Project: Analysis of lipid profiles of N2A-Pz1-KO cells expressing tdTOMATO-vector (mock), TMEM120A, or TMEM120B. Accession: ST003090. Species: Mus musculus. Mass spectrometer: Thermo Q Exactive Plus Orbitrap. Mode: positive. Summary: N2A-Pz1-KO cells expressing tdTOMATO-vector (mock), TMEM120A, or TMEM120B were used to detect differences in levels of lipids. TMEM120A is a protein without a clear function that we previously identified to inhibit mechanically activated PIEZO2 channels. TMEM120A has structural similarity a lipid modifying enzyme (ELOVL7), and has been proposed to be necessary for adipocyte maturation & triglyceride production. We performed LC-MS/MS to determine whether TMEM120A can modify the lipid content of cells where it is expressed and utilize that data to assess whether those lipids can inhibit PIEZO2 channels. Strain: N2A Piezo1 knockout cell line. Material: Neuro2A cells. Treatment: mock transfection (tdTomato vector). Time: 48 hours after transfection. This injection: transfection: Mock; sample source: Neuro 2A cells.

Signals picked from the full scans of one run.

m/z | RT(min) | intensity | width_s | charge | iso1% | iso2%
976.7702 | 15.59 | 8.2e4 | 21 | - | - | -
705.6262 | 15.59 | 7.7e4 | 8 | - | - | -
729.6355 | 15.60 | 3.8e5 | 11 | - | - | -
661.6099 | 15.60 | 3.3e5 | 13 | 1 | 42 | -
822.7111 | 15.60 | 2.1e5 | 10 | 1 | 65 | 19
980.8032 | 15.60 | 1.9e5 | 17 | 1 | 70 | -
647.6326 | 15.60 | 1.3e5 | 10 | - | - | -
770.7594 | 15.60 | 1.1e5 | 11 | - | - | -
681.6386 | 15.60 | 9.7e4 | 11 | - | - | -
735.6277 | 15.60 | 7.6e4 | 13 | - | - | -
750.6961 | 15.61 | 5.4e5 | 11 | 1 | 56 | -
658.6610 | 15.61 | 1.7e5 | 10 | - | - | -
687.6257 | 15.61 | 1.6e5 | 12 | 1 | 47 | -
811.7209 | 15.61 | 7.9e4 | 15 | - | - | -
690.6168 | 15.62 | 1.6e5 | 9 | - | - | -
528.5347 | 15.62 | 1.4e5 | 9 | - | - | -
726.6867 | 15.62 | 2.7e5 | 10 | - | - | -
771.6465 | 15.62 | 2.3e5 | 12 | 1 | 47 | -
657.6578 | 15.63 | 6.0e5 | 10 | - | - | -
548.5395 | 15.63 | 1.5e5 | 11 | 1 | 49 | -
775.6783 | 15.64 | 1.3e5 | 10 | 1 | 33 | -
826.7476 | 15.64 | 8.9e4 | 17 | - | - | -
764.6018 | 15.64 | 8.4e4 | 15 | - | - | -
912.8155 | 15.64 | 7.9e4 | 13 | - | - | -
581.5499 | 15.65 | 1.5e5 | 12 | 1 | 49 | -
800.7331 | 15.65 | 1.4e5 | 15 | 1 | 60 | -
765.6785 | 15.65 | 1.3e5 | 11 | - | - | -
853.6805 | 15.65 | 8.5e4 | 12 | - | - | -
816.6673 | 15.65 | 8.2e4 | 8 | - | - | -
760.6591 | 15.66 | 2.0e5 | 10 | 1 | 62 | -
718.6124 | 15.66 | 1.7e5 | 9 | 1 | 47 | -
708.6854 | 15.66 | 1.3e5 | 9 | 1 | 53 | -
726.6613 | 15.66 | 1.0e5 | 15 | 1 | 58 | -
713.6837 | 15.66 | 9.9e4 | 12 | - | - | -
554.5501 | 15.67 | 2.9e5 | 10 | 1 | 37 | -
774.6748 | 15.67 | 2.1e5 | 10 | - | - | -
631.6357 | 15.67 | 7.8e4 | 11 | - | - | -
828.6486 | 15.68 | 5.9e5 | 11 | 1 | 56 | -
764.6752 | 15.68 | 2.6e5 | 11 | - | - | -
854.7014 | 15.68 | 1.1e5 | 9 | 1 | 58 | -
